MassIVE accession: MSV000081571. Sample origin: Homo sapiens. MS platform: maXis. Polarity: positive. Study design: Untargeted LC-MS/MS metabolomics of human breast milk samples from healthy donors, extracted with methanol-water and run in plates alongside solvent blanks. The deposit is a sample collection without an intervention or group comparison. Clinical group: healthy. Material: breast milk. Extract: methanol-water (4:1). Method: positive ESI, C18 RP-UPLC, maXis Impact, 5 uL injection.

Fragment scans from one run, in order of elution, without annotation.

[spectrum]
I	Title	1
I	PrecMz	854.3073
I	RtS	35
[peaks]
511.1639: 999
204.0851: 342
512.1675: 253
366.1368: 213
186.0773: 152
365.1032: 131
168.0680: 130
138.0536: 107
513.1667: 71
205.0911: 70

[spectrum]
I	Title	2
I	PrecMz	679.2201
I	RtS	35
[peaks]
365.1059: 999
337.1037: 122
366.1068: 112
362.0987: 36
367.1130: 27
552.1150: 26
264.0715: 23
295.0090: 21
432.1165: 18
365.1740: 17

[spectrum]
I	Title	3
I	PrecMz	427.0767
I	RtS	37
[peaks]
279.0389: 999
261.0292: 801
189.0057: 338
170.9944: 304
201.0031: 251
213.0072: 170
158.9950: 141
219.0160: 137
365.1048: 119
207.0146: 117

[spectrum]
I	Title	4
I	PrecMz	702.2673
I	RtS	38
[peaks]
362.0965: 999
163.0596: 308
365.1065: 178
353.0909: 169
145.0494: 135
325.1120: 100
272.0656: 89
281.0698: 80
263.0619: 54
344.0887: 40

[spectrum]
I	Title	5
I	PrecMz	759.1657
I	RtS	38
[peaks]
483.1033: 999
321.0488: 618
435.0601: 576
279.0408: 551
603.1409: 431
417.0448: 297
261.0286: 181
436.0637: 180
484.0999: 141
604.1498: 135

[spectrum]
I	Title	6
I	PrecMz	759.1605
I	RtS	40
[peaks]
483.1019: 999
321.0475: 621
279.0400: 578
417.0449: 443
603.1422: 437
435.0607: 167
437.0684: 162
604.1453: 162
261.0247: 156
484.1135: 152

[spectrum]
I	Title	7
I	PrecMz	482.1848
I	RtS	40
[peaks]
140.0679: 999
365.1055: 376
277.0036: 249
141.0758: 142
225.0329: 131
261.0260: 112
223.9971: 102
109.0273: 100
245.9712: 95
200.0414: 89

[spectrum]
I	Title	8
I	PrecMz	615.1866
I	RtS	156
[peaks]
337.1032: 999
301.0724: 145
338.1071: 139
371.8893: 25
337.0491: 24
452.2968: 24
508.5553: 23
376.4493: 19
532.9380: 19
339.3833: 19

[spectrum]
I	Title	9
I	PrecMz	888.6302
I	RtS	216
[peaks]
286.1767: 999
183.1490: 344
287.1806: 215
129.1008: 171
212.1473: 159
211.1436: 148
120.0826: 133
191.1202: 120
219.1059: 103
731.7432: 78

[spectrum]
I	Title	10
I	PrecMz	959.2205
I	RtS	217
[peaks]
286.1760: 999
183.1479: 200
211.1436: 178
287.1794: 144
385.2412: 80
189.1227: 66
858.4083: 58
858.8995: 41
830.8786: 38
859.4016: 33

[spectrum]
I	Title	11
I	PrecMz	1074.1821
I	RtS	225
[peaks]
286.1750: 999
211.1440: 247
287.1797: 163
183.1480: 142
979.1270: 74
401.2381: 61
774.9968: 50
979.8066: 50
979.4516: 49
775.3082: 46

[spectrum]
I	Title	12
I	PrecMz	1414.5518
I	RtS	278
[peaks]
213.1600: 999
310.2136: 852
183.1502: 757
423.2946: 646
1414.5377: 646
211.1415: 590
354.1794: 473
185.1662: 412
453.2444: 402
552.3214: 343

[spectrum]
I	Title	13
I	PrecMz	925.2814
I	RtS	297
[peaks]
226.1178: 999
183.1478: 469
211.1447: 370
120.0789: 161
198.1243: 160
110.0713: 157
227.1231: 143
136.0737: 138
217.1335: 130
323.1729: 127

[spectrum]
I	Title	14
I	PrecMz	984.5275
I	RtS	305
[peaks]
226.1177: 999
183.1485: 716
211.1431: 463
323.1705: 302
436.2509: 280
624.3710: 245
354.1777: 221
640.3765: 216
511.2889: 216
198.1232: 200

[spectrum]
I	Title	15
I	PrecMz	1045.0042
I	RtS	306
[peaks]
226.1178: 999
183.1498: 499
211.1419: 404
453.2419: 262
436.2517: 242
340.1652: 239
410.2352: 231
354.1747: 211
339.2010: 206
169.1334: 185

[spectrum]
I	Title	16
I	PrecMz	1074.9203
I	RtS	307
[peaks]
226.1203: 999
211.1435: 774
183.1494: 507
640.3724: 350
436.2560: 309
129.1017: 285
198.1237: 264
323.1676: 247
339.2025: 245
354.1816: 235

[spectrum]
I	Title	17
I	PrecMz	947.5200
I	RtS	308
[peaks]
226.1172: 999
211.1444: 661
183.1498: 397
136.0756: 236
323.1728: 221
354.1748: 213
198.1221: 196
199.1057: 183
169.1332: 176
101.0738: 167

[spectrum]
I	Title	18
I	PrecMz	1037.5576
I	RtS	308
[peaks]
226.1185: 999
211.1429: 368
436.2548: 291
183.1469: 282
198.1222: 249
410.2346: 193
340.1604: 192
339.1986: 189
625.3721: 187
578.3005: 185

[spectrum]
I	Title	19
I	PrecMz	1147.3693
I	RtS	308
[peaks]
226.1178: 999
203.1220: 559
436.2540: 529
323.1714: 503
211.1402: 450
183.1500: 371
624.3699: 335
1059.6184: 310
1143.6483: 308
511.2865: 293

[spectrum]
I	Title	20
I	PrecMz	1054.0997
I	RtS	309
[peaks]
226.1173: 999
183.1501: 365
436.2562: 337
323.1743: 305
211.1428: 285
203.1196: 270
155.1181: 248
862.4759: 215
697.3691: 197
354.1786: 196

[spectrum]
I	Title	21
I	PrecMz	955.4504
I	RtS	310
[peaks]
226.1171: 999
183.1494: 644
211.1469: 402
198.1231: 310
624.3758: 243
226.1516: 227
323.1695: 214
453.2635: 182
197.1270: 179
716.3603: 175

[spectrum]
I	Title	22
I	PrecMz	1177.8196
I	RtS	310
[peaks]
226.1178: 999
211.1455: 579
946.5228: 327
136.0772: 315
354.1742: 273
436.2553: 252
323.1718: 235
268.1655: 231
155.1171: 226
470.2457: 220

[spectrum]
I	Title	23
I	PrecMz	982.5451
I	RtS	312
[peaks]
226.1195: 999
211.1443: 632
183.1479: 575
323.1734: 533
198.1241: 334
436.2531: 331
511.2934: 300
169.1299: 279
572.8251: 250
354.1728: 248

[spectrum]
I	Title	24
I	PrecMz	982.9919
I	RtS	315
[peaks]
226.1196: 999
183.1465: 372
453.2556: 259
227.1152: 230
211.1466: 212
198.1225: 188
327.1676: 177
355.1827: 162
226.1534: 161
323.1790: 157

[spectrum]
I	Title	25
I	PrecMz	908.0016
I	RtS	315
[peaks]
226.1182: 999
211.1459: 594
183.1489: 460
198.1248: 389
354.1807: 347
227.1009: 309
311.1657: 300
261.1255: 290
120.0794: 280
598.2902: 264

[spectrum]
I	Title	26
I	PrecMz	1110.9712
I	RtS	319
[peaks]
226.1177: 999
211.1431: 508
183.1484: 430
453.2417: 430
323.1700: 354
410.2390: 261
436.2533: 247
268.1631: 240
282.1822: 235
470.2382: 194

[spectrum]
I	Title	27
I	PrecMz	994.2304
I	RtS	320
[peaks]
226.1188: 999
183.1462: 631
197.1279: 351
211.1452: 344
354.1795: 292
340.1639: 291
624.3688: 281
115.0852: 220
323.1727: 217
436.2557: 212

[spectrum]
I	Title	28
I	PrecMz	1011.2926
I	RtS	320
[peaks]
226.1189: 999
183.1484: 430
323.1729: 400
624.3683: 381
340.1562: 325
211.1435: 311
410.2426: 247
453.2459: 247
198.1242: 204
480.3201: 202

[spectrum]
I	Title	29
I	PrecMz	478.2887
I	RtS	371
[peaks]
337.2715: 999
338.2747: 331
97.0643: 115
123.1220: 111
306.2747: 111
279.0360: 97
304.9913: 87
265.0272: 83
409.9765: 83
95.0870: 80

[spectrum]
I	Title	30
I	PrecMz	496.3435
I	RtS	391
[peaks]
184.0731: 999
496.3390: 190
104.1057: 123
478.3230: 88
185.0784: 79
313.2678: 44
212.0871: 34
167.0378: 31
407.4185: 29
202.9345: 29
